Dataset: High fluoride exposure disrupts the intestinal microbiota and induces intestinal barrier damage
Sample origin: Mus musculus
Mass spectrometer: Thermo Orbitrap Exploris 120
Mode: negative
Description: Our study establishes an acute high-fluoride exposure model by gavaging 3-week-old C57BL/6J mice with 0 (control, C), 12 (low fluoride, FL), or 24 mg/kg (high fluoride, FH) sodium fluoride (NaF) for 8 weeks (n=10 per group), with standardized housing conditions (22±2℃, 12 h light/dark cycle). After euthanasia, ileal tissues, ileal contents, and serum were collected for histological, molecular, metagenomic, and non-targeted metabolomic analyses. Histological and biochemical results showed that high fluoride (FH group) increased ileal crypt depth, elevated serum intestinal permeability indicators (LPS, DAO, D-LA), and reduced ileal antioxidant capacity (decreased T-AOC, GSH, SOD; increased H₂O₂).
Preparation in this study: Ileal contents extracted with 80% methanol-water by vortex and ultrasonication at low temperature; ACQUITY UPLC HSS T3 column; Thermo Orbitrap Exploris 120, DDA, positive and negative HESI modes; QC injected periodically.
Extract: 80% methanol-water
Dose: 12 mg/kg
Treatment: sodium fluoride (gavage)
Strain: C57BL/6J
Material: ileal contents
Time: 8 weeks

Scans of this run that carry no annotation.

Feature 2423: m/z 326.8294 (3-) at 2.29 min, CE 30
Intense [over 30%]: m/z 136.9095, 180.8997
Moderate [5 to 30%]: m/z 146.9374, 213.1242, 264.7976, 370.0248

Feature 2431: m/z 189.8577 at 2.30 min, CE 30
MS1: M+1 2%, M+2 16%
Intense [over 30%]: m/z 143.8648
Moderate [5 to 30%]: m/z 61.9882, 102.9485, 146.9382, 161.8755, 189.8576

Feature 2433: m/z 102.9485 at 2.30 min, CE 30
Intense [over 30%]: m/z 58.9588, 59.0137
Moderate [5 to 30%]: m/z 44.9982, 57.0346
Faint [up to 5%]: m/z 102.9493

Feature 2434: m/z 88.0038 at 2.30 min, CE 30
Intense [over 30%]: m/z 43.0189, 60.9930, 88.0039
Moderate [5 to 30%]: m/z 44.0143, 74.0292

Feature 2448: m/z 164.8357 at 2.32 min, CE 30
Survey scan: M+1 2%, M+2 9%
Intense [over 30%]: m/z 164.8358
Moderate [5 to 30%]: m/z 147.0449
Faint [up to 5%]: m/z 96.9597, 120.0450

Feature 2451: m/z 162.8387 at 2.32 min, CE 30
Intense [over 30%]: m/z 162.8386
Faint [up to 5%]: m/z 44.9982, 59.0138, 73.0294, 91.0554, 119.0502

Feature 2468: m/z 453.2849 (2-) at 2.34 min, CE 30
Intense [over 30%]: m/z 407.2791
Moderate [5 to 30%]: m/z 263.8650
Faint [up to 5%]: m/z 140.4479, 206.5359, 217.8608, 344.5697, 407.3483

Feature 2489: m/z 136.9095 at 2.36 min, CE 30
Intense [over 30%]: m/z 92.9198
Moderate [5 to 30%]: m/z 93.0343
Faint [up to 5%]: m/z 90.9040, 136.9099

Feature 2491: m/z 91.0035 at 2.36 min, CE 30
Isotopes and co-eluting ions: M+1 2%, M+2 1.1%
Intense [over 30%]: m/z 44.9981

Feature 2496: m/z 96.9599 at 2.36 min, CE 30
Intense [over 30%]: m/z 96.9599
Faint [up to 5%]: m/z 78.9589

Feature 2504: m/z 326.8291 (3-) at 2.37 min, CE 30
Intense [over 30%]: m/z 136.9094, 180.8995
Moderate [5 to 30%]: m/z 118.9534, 146.9393, 213.1232, 491.8908, 938.6805

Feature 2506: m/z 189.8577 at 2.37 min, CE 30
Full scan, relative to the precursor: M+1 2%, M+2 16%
Intense [over 30%]: m/z 143.8648
Moderate [5 to 30%]: m/z 61.9882, 102.9486, 161.8754, 189.8575
Faint [up to 5%]: m/z 146.9384

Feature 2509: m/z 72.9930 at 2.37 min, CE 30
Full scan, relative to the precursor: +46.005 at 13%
Intense [over 30%]: m/z 72.9930
Moderate [5 to 30%]: m/z 44.9982

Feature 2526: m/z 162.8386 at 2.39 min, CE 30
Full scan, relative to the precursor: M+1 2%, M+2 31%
Intense [over 30%]: m/z 162.8386
Faint [up to 5%]: m/z 44.9982, 59.0137, 73.0294, 74.0328, 91.0552, 119.0501

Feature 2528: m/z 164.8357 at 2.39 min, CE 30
Intense [over 30%]: m/z 164.8358
Moderate [5 to 30%]: m/z 147.0448
Faint [up to 5%]: m/z 89.0241

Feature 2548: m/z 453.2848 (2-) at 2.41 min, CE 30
Intense [over 30%]: m/z 407.2787
Moderate [5 to 30%]: m/z 217.8592
Faint [up to 5%]: m/z 166.9090, 224.4169, 263.8661, 425.2883, 604.1746

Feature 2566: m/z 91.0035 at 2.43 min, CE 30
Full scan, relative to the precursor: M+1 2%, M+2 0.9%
Intense [over 30%]: m/z 44.9981

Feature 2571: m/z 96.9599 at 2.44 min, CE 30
Intense [over 30%]: m/z 96.9598
Faint [up to 5%]: m/z 78.9589

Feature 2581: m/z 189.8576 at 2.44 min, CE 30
Intense [over 30%]: m/z 143.8647
Moderate [5 to 30%]: m/z 61.9882, 102.9485, 146.9383, 161.8754, 189.8576

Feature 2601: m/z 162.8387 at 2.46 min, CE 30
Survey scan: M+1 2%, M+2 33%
Intense [over 30%]: m/z 162.8386
Faint [up to 5%]: m/z 44.9981, 59.0137, 91.0551, 119.0503

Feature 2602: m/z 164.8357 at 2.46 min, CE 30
Intense [over 30%]: m/z 164.8357
Moderate [5 to 30%]: m/z 147.0447
Faint [up to 5%]: m/z 44.9981, 96.9597

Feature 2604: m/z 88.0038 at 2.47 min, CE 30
Intense [over 30%]: m/z 43.0189, 60.9930, 88.0040
Moderate [5 to 30%]: m/z 44.0141, 59.0136

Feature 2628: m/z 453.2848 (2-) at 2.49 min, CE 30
Intense [over 30%]: m/z 407.2797
Faint [up to 5%]: m/z 217.8604, 263.8635

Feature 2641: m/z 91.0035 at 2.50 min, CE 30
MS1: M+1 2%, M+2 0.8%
Intense [over 30%]: m/z 44.9981

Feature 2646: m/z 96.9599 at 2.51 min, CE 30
Intense [over 30%]: m/z 96.9598
Faint [up to 5%]: m/z 78.9589

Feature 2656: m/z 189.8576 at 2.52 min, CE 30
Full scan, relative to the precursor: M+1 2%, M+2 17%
Intense [over 30%]: m/z 143.8647
Moderate [5 to 30%]: m/z 61.9882, 102.9485, 146.9382, 161.8754, 189.8576

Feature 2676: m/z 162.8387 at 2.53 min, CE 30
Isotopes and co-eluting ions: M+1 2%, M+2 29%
Intense [over 30%]: m/z 162.8386
Faint [up to 5%]: m/z 59.0137, 73.0293, 91.0552, 119.0500

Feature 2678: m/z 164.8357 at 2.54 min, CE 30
Intense [over 30%]: m/z 164.8358
Moderate [5 to 30%]: m/z 147.0452
Faint [up to 5%]: m/z 96.9598, 115.8752

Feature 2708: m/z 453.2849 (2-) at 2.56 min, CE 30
Intense [over 30%]: m/z 407.2793
Moderate [5 to 30%]: m/z 217.8615
Faint [up to 5%]: m/z 97.6196, 113.7385, 120.2861, 216.4179, 263.8661, 408.2792

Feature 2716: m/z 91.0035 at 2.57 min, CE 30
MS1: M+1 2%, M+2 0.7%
Intense [over 30%]: m/z 44.9981

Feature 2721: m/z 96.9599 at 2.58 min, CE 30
Intense [over 30%]: m/z 96.9598
Faint [up to 5%]: m/z 78.9589

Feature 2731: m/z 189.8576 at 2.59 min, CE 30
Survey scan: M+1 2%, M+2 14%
Intense [over 30%]: m/z 143.8647
Moderate [5 to 30%]: m/z 61.9882, 102.9485, 161.8754, 189.8575
Faint [up to 5%]: m/z 146.9382

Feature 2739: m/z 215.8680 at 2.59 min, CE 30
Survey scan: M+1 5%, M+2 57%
Intense [over 30%]: m/z 88.0403, 127.8701
Moderate [5 to 30%]: m/z 146.0608, 146.0825
Faint [up to 5%]: m/z 174.0553, 193.0461

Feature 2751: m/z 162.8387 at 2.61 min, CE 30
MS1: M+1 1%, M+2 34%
Intense [over 30%]: m/z 162.8386
Faint [up to 5%]: m/z 59.0137, 73.0292, 79.9571, 91.0552, 119.0502

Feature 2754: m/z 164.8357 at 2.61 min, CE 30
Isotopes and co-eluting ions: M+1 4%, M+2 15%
Intense [over 30%]: m/z 164.8358
Moderate [5 to 30%]: m/z 147.0445
Faint [up to 5%]: m/z 41.0325, 120.9143

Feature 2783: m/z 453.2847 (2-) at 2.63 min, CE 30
Intense [over 30%]: m/z 407.2791
Faint [up to 5%]: m/z 214.8377, 217.8610, 224.4462, 263.8653, 295.6835, 296.1890, 318.1540, 854.2333

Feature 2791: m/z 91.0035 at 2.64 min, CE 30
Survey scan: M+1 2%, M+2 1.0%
Intense [over 30%]: m/z 44.9981

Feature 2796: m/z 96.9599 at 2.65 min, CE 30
Intense [over 30%]: m/z 96.9599
Faint [up to 5%]: m/z 78.9589

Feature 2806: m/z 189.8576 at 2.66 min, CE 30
Intense [over 30%]: m/z 143.8648
Moderate [5 to 30%]: m/z 61.9882, 102.9485, 161.8755, 189.8576
Faint [up to 5%]: m/z 146.9382

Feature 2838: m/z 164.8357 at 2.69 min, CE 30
Intense [over 30%]: m/z 164.8357
Moderate [5 to 30%]: m/z 147.0450
Faint [up to 5%]: m/z 73.9499, 79.9572, 96.9593, 101.8752

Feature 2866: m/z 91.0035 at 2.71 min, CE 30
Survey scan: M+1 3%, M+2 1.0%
Intense [over 30%]: m/z 44.9981

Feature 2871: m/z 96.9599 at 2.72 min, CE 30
Intense [over 30%]: m/z 96.9599
Faint [up to 5%]: m/z 78.9589

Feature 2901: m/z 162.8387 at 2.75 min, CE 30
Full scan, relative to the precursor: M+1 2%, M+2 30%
Intense [over 30%]: m/z 162.8386
Faint [up to 5%]: m/z 59.0136, 79.9573, 80.9650, 91.0551, 119.0498, 160.0401

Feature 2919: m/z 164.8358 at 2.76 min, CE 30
Intense [over 30%]: m/z 164.8358
Moderate [5 to 30%]: m/z 147.0450
Faint [up to 5%]: m/z 96.9602, 120.0454

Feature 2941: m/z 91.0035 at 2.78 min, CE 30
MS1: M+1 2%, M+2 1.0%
Intense [over 30%]: m/z 44.9981

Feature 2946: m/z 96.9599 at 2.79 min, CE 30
Intense [over 30%]: m/z 96.9599
Faint [up to 5%]: m/z 78.9589

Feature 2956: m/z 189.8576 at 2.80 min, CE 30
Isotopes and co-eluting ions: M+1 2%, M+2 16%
Intense [over 30%]: m/z 143.8647
Moderate [5 to 30%]: m/z 61.9882, 102.9485, 127.0762, 161.8755, 189.8576
Faint [up to 5%]: m/z 146.9382, 171.0655

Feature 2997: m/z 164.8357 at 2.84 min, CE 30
Intense [over 30%]: m/z 164.8357
Moderate [5 to 30%]: m/z 147.0451
Faint [up to 5%]: m/z 61.0416, 61.9884, 79.9576, 80.9646, 119.0494, 121.0284, 128.9877

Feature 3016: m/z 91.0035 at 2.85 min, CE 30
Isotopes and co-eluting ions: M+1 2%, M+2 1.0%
Intense [over 30%]: m/z 44.9981

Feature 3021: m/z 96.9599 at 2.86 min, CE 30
Intense [over 30%]: m/z 96.9599
Faint [up to 5%]: m/z 78.9589

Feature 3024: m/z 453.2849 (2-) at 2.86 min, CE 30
Intense [over 30%]: m/z 407.2789
Faint [up to 5%]: m/z 103.6536, 185.4614, 217.8605, 266.5141, 301.8621, 355.6987, 388.1606

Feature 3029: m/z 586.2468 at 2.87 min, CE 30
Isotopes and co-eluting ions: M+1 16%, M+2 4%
Intense [over 30%]: m/z 464.1774, 476.1773, 494.1877, 568.2371
Moderate [5 to 30%]: m/z 213.1245, 327.1667, 351.3565, 414.1971, 432.1888, 538.2269, 550.2213, 586.2490

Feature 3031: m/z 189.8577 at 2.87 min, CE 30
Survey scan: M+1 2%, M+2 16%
Intense [over 30%]: m/z 143.8647, 161.8754
Moderate [5 to 30%]: m/z 61.9882, 102.9485, 189.8576
Faint [up to 5%]: m/z 146.9382

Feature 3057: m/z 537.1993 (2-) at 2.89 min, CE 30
Intense [over 30%]: m/z 127.0510, 225.0512
Moderate [5 to 30%]: m/z 128.0356, 211.0360, 241.0463, 369.1246, 391.1348, 455.1643, 477.1817, 525.1927, 569.2201, 641.2504, 685.2731, 729.2967

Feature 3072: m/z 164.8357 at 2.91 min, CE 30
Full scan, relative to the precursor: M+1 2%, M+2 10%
Intense [over 30%]: m/z 164.8357
Moderate [5 to 30%]: m/z 147.0444
Faint [up to 5%]: m/z 72.0371, 74.9094, 76.9077, 96.9597, 108.8555, 119.0500, 121.0292

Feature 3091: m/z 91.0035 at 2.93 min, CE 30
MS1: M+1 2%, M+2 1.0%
Intense [over 30%]: m/z 44.9981

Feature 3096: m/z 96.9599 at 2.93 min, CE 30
Intense [over 30%]: m/z 96.9599
Faint [up to 5%]: m/z 78.9589

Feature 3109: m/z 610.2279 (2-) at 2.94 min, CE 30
Intense [over 30%]: m/z 127.0509, 225.0525, 455.1628
Moderate [5 to 30%]: m/z 137.3509, 241.0464, 391.1387, 455.6671, 477.1797, 569.2191, 641.2635, 685.2796, 868.0326, 951.3751, 995.3956

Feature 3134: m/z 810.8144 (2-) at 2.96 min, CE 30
Intense [over 30%]: m/z 164.0717, 170.0458
Moderate [5 to 30%]: m/z 202.0707, 262.0933, 315.1199, 361.1532, 446.1692, 521.1999, 824.2330, 1025.3903, 1026.3962, 1043.3962, 1044.4026, 1472.9297

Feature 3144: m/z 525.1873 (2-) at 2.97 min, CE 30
Intense [over 30%]: m/z 125.0243, 127.0397, 145.0506, 413.6525, 444.6537, 468.1709, 601.2026, 702.2453, 788.2837
Moderate [5 to 30%]: m/z 166.0876, 233.0668, 408.1483, 414.1535, 890.3009
